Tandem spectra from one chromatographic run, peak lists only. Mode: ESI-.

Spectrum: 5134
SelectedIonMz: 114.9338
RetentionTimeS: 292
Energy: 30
masses: [97.931,99.926,114.934]
heights: [1,3,100]

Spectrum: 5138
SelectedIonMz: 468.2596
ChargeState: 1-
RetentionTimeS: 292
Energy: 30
masses: [61.988,96.960,100.933,116.928,152.995,422.255,423.274]
heights: [100,5,1,1,2,1,4]

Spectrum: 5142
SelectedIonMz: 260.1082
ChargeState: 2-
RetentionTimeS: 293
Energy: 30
masses: [79.957,96.960,150.410,172.427,215.483,227.304,260.108,309.639,423.253]
heights: [1,2,1,1,1,1,100,1,2]

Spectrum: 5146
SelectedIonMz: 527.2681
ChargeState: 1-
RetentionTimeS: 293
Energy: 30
masses: [78.986,80.965,96.960,98.956,98.964,116.928,117.929,118.925,152.996,491.205,527.264]
heights: [1,1,12,3,1,2,1,1,1,1,100]

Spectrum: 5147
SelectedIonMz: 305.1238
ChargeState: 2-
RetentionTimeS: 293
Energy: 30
masses: [80.965,96.960,305.124,513.289,514.292]
heights: [1,3,100,3,1]

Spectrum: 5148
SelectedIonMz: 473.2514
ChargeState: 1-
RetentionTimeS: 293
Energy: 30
masses: [342.186,405.209,405.263,411.219,411.283,423.274,427.246,429.295,473.245]
heights: [1,1,24,1,1,3,3,1,100]

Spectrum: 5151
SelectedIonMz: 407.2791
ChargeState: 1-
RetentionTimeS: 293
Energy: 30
masses: [407.136,407.165,407.278,407.392,407.420]
heights: [1,1,100,1,1]

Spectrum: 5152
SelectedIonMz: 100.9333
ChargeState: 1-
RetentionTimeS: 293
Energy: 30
masses: [99.926,100.933]
heights: [1,100]

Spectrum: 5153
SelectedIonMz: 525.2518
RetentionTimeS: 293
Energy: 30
masses: [78.959,80.965,96.960,99.926,116.928,117.929,152.995,153.999,171.006,437.266,438.270,490.200,525.251]
heights: [5,1,56,2,100,4,35,3,1,7,10,2,90]

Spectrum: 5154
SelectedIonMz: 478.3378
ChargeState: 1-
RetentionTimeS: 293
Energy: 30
masses: [96.960,162.023,189.212,255.232,407.277,435.311,448.309]
heights: [54,33,28,100,76,43,44]

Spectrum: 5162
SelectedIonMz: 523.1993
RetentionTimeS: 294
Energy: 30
masses: [78.953,78.959,96.960,114.934,116.928,117.929,152.996,170.162,171.008,192.844,213.060,295.264,318.141,407.278,437.266]
heights: [1,4,22,44,100,3,28,2,2,2,2,3,6,3,12]

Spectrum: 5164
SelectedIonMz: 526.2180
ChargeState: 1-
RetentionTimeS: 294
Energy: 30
masses: [78.959,80.965,96.960,99.926,116.928,117.019,117.928,118.926,152.995,153.999,154.999,438.270,439.270,490.201,490.284]
heights: [2,2,28,2,100,1,32,1,16,2,1,5,2,13,1]

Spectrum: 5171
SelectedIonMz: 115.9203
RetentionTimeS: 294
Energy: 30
masses: [99.926,115.920]
heights: [4,100]

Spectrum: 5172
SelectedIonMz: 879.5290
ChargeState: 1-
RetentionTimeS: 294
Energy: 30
masses: [471.239,471.311,472.243]
heights: [100,14,4]

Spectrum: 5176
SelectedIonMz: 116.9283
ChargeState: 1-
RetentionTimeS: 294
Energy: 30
masses: [73.029,99.926,116.928]
heights: [1,1,100]

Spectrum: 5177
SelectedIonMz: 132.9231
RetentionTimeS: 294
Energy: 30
masses: [100.933,115.003,115.920,116.920,132.923]
heights: [22,1,100,3,41]

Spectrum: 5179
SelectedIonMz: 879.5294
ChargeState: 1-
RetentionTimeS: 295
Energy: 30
masses: [471.240,471.312,472.243,472.315,473.242,473.322]
heights: [100,17,71,9,6,1]

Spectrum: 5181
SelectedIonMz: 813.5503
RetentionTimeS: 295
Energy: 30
masses: [405.263,406.266,407.279,408.282]
heights: [100,3,44,1]

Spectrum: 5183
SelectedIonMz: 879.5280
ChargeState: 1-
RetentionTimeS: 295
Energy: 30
masses: [407.279,471.240,471.312,472.243,472.315,473.241]
heights: [1,100,14,74,8,6]

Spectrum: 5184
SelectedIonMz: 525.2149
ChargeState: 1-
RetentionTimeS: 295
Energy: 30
masses: [80.965,96.960,98.956,98.964,99.926,116.928,117.928,118.926,119.035,152.996,155.000,174.221,192.131,420.416,439.273,490.200,491.205]
heights: [3,40,6,2,2,100,52,36,4,9,4,2,2,2,3,5,18]

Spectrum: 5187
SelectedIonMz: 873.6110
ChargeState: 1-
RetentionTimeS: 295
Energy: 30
masses: [435.311,465.319,466.323]
heights: [1,100,6]

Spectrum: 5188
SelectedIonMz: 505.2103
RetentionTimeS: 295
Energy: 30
masses: [57.068,78.959,87.009,96.960,96.970,98.939,100.934,114.934,116.928,162.023,443.193,469.188,487.194,488.196,505.205]
heights: [1,1,1,4,8,3,1,5,3,1,1,7,24,1,100]

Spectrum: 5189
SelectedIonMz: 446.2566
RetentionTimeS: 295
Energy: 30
masses: [62.988,186.227,274.768,407.279,408.283]
heights: [6,6,6,15,100]

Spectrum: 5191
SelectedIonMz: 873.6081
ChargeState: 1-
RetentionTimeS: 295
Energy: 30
masses: [465.320,466.323]
heights: [100,5]

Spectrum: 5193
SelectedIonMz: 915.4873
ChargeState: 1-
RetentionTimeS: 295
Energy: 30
masses: [100.933,116.928,140.012,407.280,471.184,489.194,505.312,506.227,506.329,507.132,507.205,507.330,508.206,508.349,509.207,868.477,869.483]
heights: [3,1,2,6,4,15,3,1,6,2,100,31,7,2,1,1,9]

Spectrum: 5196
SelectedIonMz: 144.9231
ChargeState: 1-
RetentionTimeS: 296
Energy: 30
masses: [100.933,101.934,116.928,144.923]
heights: [100,2,1,2]

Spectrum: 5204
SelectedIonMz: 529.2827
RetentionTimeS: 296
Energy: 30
masses: [96.960,491.203,529.281]
heights: [2,1,100]

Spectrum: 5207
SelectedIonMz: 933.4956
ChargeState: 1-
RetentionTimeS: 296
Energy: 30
masses: [99.926,116.928,152.996,199.016,407.276,437.266,438.272,465.317,506.321,524.388,525.250,526.259,527.266]
heights: [1,29,7,3,5,11,3,1,2,5,100,5,7]

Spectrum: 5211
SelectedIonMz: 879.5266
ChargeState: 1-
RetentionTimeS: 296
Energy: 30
masses: [471.240,471.304,472.243]
heights: [100,5,4]

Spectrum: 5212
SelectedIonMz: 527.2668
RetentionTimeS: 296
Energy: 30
masses: [96.960,98.956,116.928,117.928,118.925,152.996,491.203,527.266]
heights: [5,1,7,4,3,1,2,100]

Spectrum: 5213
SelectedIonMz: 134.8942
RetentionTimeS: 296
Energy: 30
masses: [117.918,134.894]
heights: [1,100]

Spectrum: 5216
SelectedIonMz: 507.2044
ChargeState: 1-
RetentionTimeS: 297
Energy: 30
masses: [78.959,80.965,96.960,100.933,101.024,101.933,102.931,116.928,117.928,118.925,140.011,152.996,281.248,304.117,305.124,306.124,419.210,445.197,446.205,447.213,463.199,463.307,464.212,465.218,472.185,473.187,489.192,490.196,491.197,492.200]
heights: [2,3,4,10,1,6,3,11,6,3,7,2,12,2,100,1,3,2,1,11,6,2,1,1,10,23,1,24,60,1]

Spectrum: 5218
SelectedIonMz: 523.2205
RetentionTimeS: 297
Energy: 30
masses: [78.959,96.960,114.934,115.040,116.928,117.928,140.012,152.996,171.007,184.201,295.225,295.263,318.143,407.277,429.081,437.266,477.322,480.441,487.306,505.317]
heights: [8,27,58,3,100,2,5,58,2,2,3,6,8,4,2,22,2,2,3,3]

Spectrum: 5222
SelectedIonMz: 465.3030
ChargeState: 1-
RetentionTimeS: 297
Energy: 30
masses: [73.029,96.960,260.108,391.283,435.310,447.311,465.308]
heights: [2,6,1,1,5,2,100]

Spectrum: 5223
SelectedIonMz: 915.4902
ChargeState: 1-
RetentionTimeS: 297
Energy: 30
masses: [100.933,116.928,137.024,140.012,152.996,407.279,408.282,461.190,465.315,471.181,472.181,489.194,505.323,506.325,507.205,507.328,508.207,508.353,737.409,869.479,870.483]
heights: [2,2,1,2,2,7,2,2,2,9,1,13,3,4,100,17,10,7,2,25,4]

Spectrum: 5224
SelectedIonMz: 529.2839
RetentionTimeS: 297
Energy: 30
masses: [58.810,96.960,529.280]
heights: [4,1,100]

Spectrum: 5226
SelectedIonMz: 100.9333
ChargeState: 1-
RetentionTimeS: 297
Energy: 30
masses: [99.926,100.933,101.024]
heights: [1,100,1]

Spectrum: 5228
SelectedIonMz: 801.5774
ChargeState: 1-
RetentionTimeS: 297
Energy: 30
masses: [391.284,392.288,393.295,407.279,408.282,409.285]
heights: [3,3,1,77,100,36]

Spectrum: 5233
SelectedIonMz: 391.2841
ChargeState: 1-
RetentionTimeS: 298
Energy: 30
masses: [255.232,391.283]
heights: [1,100]

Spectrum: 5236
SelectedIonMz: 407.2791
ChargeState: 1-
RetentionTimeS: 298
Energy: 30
masses: [407.136,407.278,407.392,407.420]
heights: [1,100,1,1]

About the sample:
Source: Mus musculus
Acquired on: Thermo Orbitrap Exploris 120
Study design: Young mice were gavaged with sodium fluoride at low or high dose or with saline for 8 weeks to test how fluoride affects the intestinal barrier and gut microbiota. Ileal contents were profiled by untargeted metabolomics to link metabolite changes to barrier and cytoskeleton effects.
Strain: C57BL/6J
Extract: 80% methanol-water
Dose: 12 mg/kg
Time: 8 weeks
Treatment: sodium fluoride (gavage)
Material: ileal contents
Project: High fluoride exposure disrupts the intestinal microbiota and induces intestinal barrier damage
